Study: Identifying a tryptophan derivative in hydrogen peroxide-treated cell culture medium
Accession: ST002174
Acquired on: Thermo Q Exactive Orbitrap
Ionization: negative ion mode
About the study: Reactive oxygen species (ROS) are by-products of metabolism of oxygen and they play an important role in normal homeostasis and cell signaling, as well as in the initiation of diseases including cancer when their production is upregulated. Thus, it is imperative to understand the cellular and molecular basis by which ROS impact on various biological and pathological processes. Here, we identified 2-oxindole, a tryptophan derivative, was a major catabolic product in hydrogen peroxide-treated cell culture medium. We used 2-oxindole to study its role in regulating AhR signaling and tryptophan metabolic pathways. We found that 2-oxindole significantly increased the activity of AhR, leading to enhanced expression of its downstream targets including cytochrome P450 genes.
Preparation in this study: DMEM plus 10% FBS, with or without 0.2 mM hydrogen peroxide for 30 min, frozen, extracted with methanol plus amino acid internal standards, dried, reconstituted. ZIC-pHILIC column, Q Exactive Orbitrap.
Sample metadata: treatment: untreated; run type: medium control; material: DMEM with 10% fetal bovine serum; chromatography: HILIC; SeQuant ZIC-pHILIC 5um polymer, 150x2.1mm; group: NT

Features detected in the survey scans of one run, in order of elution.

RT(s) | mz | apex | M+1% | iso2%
375 | 105.0585 | 2.2e4 | - | -
377 | 106.0203 | 1.4e5 | - | -
377 | 121.0284 | 5.7e4 | - | -
377 | 147.0303 | 5.2e4 | - | -
377 | 143.0354 | 5.1e4 | - | -
377 | 227.1047 | 4.7e4 | - | -
377 | 159.0303 | 4.4e4 | - | -
377 | 119.0352 | 4.0e4 | - | -
377 | 91.0389 | 3.8e4 | - | -
377 | 158.0544 | 3.5e4 | - | -
377 | 185.0574 | 2.4e4 | - | -
378 | 94.9629 | 5.9e4 | - | -
379 | 297.9727 | 2.4e4 | - | -
380 | 235.0721 | 1.1e5 | - | -
380 | 156.9541 | 3.0e4 | - | -
380 | 110.9569 | 2.2e4 | - | -
383 | 180.9573 | 3.1e4 | - | -
383 | 190.0363 | 2.8e4 | - | -
385 | 166.0171 | 9.4e4 | - | -
386 | 181.0169 | 3.5e4 | - | -
388 | 130.0499 | 1.0e5 | - | -
388 | 131.0469 | 7.8e4 | - | -
388 | 134.9595 | 2.5e4 | - | -
388 | 358.8808 | 2.4e4 | - | -
389 | 156.9421 | 4.9e4 | - | -
390 | 112.0505 | 4.9e4 | - | -
390 | 123.0301 | 3.6e4 | - | -
392 | 160.0619 | 9.7e4 | - | -
392 | 140.0455 | 7.0e4 | - | -
393 | 326.1247 | 1.2e5 | 16 | -
393 | 181.0497 | 9.3e4 | - | -
393 | 93.0178 | 5.6e4 | - | -
393 | 226.0841 | 3.3e4 | - | -
393 | 234.9320 | 2.6e4 | - | -
394 | 93.0003 | 1.7e5 | - | -
394 | 121.0284 | 6.0e4 | - | -
394 | 256.9192 | 4.6e4 | - | -
394 | 310.9022 | 3.7e4 | - | -
394 | 184.9672 | 3.2e4 | - | -
394 | 119.1512 | 2.8e4 | - | -
394 | 298.1061 | 2.7e4 | - | -
394 | 178.0171 | 2.5e4 | - | -
394 | 233.9239 | 2.4e4 | - | -
396 | 94.9967 | 4.8e4 | - | -
396 | 106.0996 | 2.1e4 | - | -
397 | 161.0460 | 1.6e5 | - | -
397 | 116.0243 | 1.4e5 | - | -
397 | 187.0618 | 1.4e5 | - | -
397 | 158.0463 | 1.3e5 | - | -
397 | 184.0622 | 1.3e5 | - | -
397 | 106.0602 | 1.2e5 | - | -
397 | 160.0507 | 1.2e5 | - | -
397 | 174.0777 | 1.2e5 | - | -
397 | 117.0195 | 1.1e5 | - | -
397 | 173.0461 | 1.1e5 | - | -
397 | 214.0729 | 1.0e5 | - | -
397 | 160.0620 | 9.9e4 | - | -
397 | 228.0887 | 9.4e4 | - | -
397 | 188.0570 | 9.4e4 | - | -
397 | 148.0619 | 9.4e4 | - | -
397 | 203.0933 | 9.0e4 | - | -
397 | 133.0590 | 8.7e4 | - | -
397 | 183.0669 | 8.4e4 | - | -
397 | 137.0458 | 8.0e4 | - | -
397 | 146.0350 | 7.8e4 | - | -
397 | 230.1044 | 7.3e4 | - | -
397 | 201.0887 | 7.1e4 | - | -
397 | 152.0456 | 7.0e4 | - | -
397 | 156.0558 | 6.9e4 | - | -
397 | 123.0665 | 6.7e4 | - | -
397 | 119.0240 | 6.7e4 | - | -
397 | 164.0571 | 6.6e4 | - | -
397 | 196.0622 | 6.4e4 | - | -
397 | 120.0192 | 6.1e4 | - | -
397 | 119.0352 | 5.8e4 | - | -
397 | 176.0821 | 5.8e4 | - | -
397 | 189.0886 | 5.8e4 | - | -
397 | 241.0840 | 5.2e4 | - | -
397 | 109.0508 | 5.1e4 | - | -
397 | 94.0288 | 5.0e4 | - | -
397 | 143.0353 | 4.9e4 | - | -
397 | 155.0354 | 4.7e4 | - | -
397 | 150.0299 | 4.7e4 | - | -
397 | 164.0457 | 4.7e4 | - | -
397 | 117.0447 | 4.0e4 | - | -
397 | 180.0771 | 3.9e4 | - | -
397 | 197.0574 | 3.8e4 | - | -
397 | 149.0540 | 3.8e4 | - | -
397 | 126.0298 | 3.5e4 | - | -
397 | 215.1046 | 3.0e4 | - | -
397 | 187.0983 | 3.0e4 | - | -
397 | 174.0413 | 3.0e4 | - | -
397 | 115.0291 | 2.9e4 | - | -
397 | 240.1000 | 2.8e4 | - | -
397 | 185.0462 | 2.3e4 | - | -
397 | 185.0574 | 2.3e4 | - | -
398 | 84.9501 | 1.8e5 | - | -
398 | 185.0826 | 9.8e4 | - | -
398 | 107.0148 | 4.8e4 | - | -
398 | 142.0400 | 4.3e4 | - | -
398 | 192.0884 | 3.9e4 | - | -
398 | 199.0619 | 3.7e4 | - | -
398 | 151.0503 | 3.5e4 | - | -
398 | 182.0464 | 3.4e4 | - | -
400 | 106.0198 | 1.3e5 | - | -
400 | 93.0277 | 2.3e4 | - | -
402 | 328.0210 | 8.8e4 | - | -
402 | 327.0239 | 6.8e4 | - | -
402 | 330.0180 | 2.3e4 | - | -
403 | 220.0828 | 2.9e4 | - | -
404 | 265.0442 | 2.9e4 | - | -
406 | 292.1403 | 1.7e5 | - | -
406 | 409.1385 | 1.3e5 | - | -
406 | 408.1416 | 1.1e5 | - | -
406 | 164.1099 | 7.9e4 | - | -
406 | 280.0360 | 5.7e4 | - | -
406 | 279.0390 | 4.9e4 | - | -
406 | 165.0378 | 4.8e4 | - | -
406 | 266.0412 | 2.7e4 | - | -
406 | 145.9907 | 2.3e4 | - | -
406 | 419.1659 | 2.2e4 | - | -
406 | 282.0330 | 2.1e4 | - | -
407 | 351.1330 | 8.7e4 | 22 | -
408 | 143.0353 | 4.7e4 | - | -
409 | 204.0636 | 1.5e5 | - | -
409 | 120.0444 | 1.3e5 | - | -
409 | 248.0538 | 4.7e4 | - | -
411 | 173.0947 | 1.8e5 | - | -
411 | 188.0935 | 6.9e4 | - | -
411 | 232.0837 | 3.7e4 | - | -
411 | 264.1003 | 3.2e4 | - | -
411 | 260.0596 | 2.9e4 | - | -
411 | 410.1422 | 2.1e4 | - | -
412 | 170.9961 | 7.0e4 | - | -
412 | 222.0619 | 4.8e4 | - | -
412 | 362.0659 | 4.7e4 | - | -
412 | 180.0658 | 3.9e4 | - | -
413 | 165.0679 | 8.3e4 | - | -
413 | 348.0644 | 7.0e4 | - | -
413 | 156.0744 | 4.0e4 | - | -
413 | 246.0995 | 3.5e4 | - | -
413 | 361.1601 | 3.4e4 | - | -
413 | 214.0909 | 3.2e4 | - | -
413 | 293.1437 | 3.1e4 | - | -
413 | 240.0888 | 3.0e4 | - | -
413 | 249.0892 | 2.6e4 | - | -
413 | 202.1082 | 2.5e4 | - | -
413 | 339.0360 | 2.3e4 | - | -
413 | 250.0846 | 2.2e4 | - | -
414 | 202.0728 | 1.7e5 | 11 | -
414 | 106.0596 | 1.5e5 | - | -
414 | 216.0886 | 1.4e5 | - | -
414 | 225.0890 | 1.3e5 | - | -
414 | 210.0780 | 1.2e5 | - | -
414 | 200.0935 | 1.2e5 | - | -
414 | 204.0885 | 1.2e5 | - | -
414 | 201.0776 | 1.1e5 | - | -
414 | 212.0937 | 9.4e4 | - | -
414 | 151.0615 | 8.7e4 | - | -
414 | 166.0612 | 8.2e4 | - | -
414 | 237.0891 | 7.6e4 | - | -
414 | 158.0714 | 7.4e4 | - | -
414 | 199.0731 | 7.4e4 | - | -
414 | 174.0665 | 7.1e4 | - | -
414 | 239.1048 | 6.4e4 | - | -
414 | 229.0839 | 6.4e4 | - | -
414 | 252.1002 | 6.3e4 | - | -
414 | 255.0999 | 6.0e4 | - | -
414 | 176.0569 | 6.0e4 | - | -
414 | 154.0612 | 5.8e4 | - | -
414 | 191.0568 | 5.1e4 | - | -
414 | 119.0352 | 4.8e4 | - | -
414 | 147.0303 | 4.8e4 | - | -
414 | 227.1047 | 4.7e4 | - | -
414 | 179.0567 | 4.7e4 | - | -
414 | 170.0463 | 4.7e4 | - | -
414 | 242.1045 | 4.5e4 | - | -
414 | 223.0733 | 4.4e4 | - | -
414 | 257.1155 | 4.2e4 | - | -
414 | 178.0614 | 4.2e4 | - | -
414 | 94.0400 | 4.0e4 | - | -
414 | 207.0882 | 4.0e4 | - | -
414 | 238.0395 | 3.8e4 | - | -
414 | 231.0996 | 3.8e4 | - | -
414 | 215.0933 | 3.7e4 | - | -
414 | 266.1160 | 3.7e4 | - | -
414 | 251.1049 | 3.4e4 | - | -
414 | 80.0243 | 3.1e4 | - | -
414 | 172.0509 | 3.1e4 | - | -
414 | 214.1093 | 3.0e4 | - | -
414 | 176.0933 | 3.0e4 | - | -
414 | 165.0408 | 2.8e4 | - | -
414 | 158.0351 | 2.8e4 | - | -
414 | 199.0812 | 2.7e4 | - | -
414 | 238.0844 | 2.7e4 | - | -
414 | 270.1109 | 2.7e4 | - | -
414 | 296.1266 | 2.6e4 | - | -
414 | 226.1093 | 2.6e4 | - | -
414 | 192.0771 | 2.4e4 | - | -
414 | 176.0457 | 2.4e4 | - | -
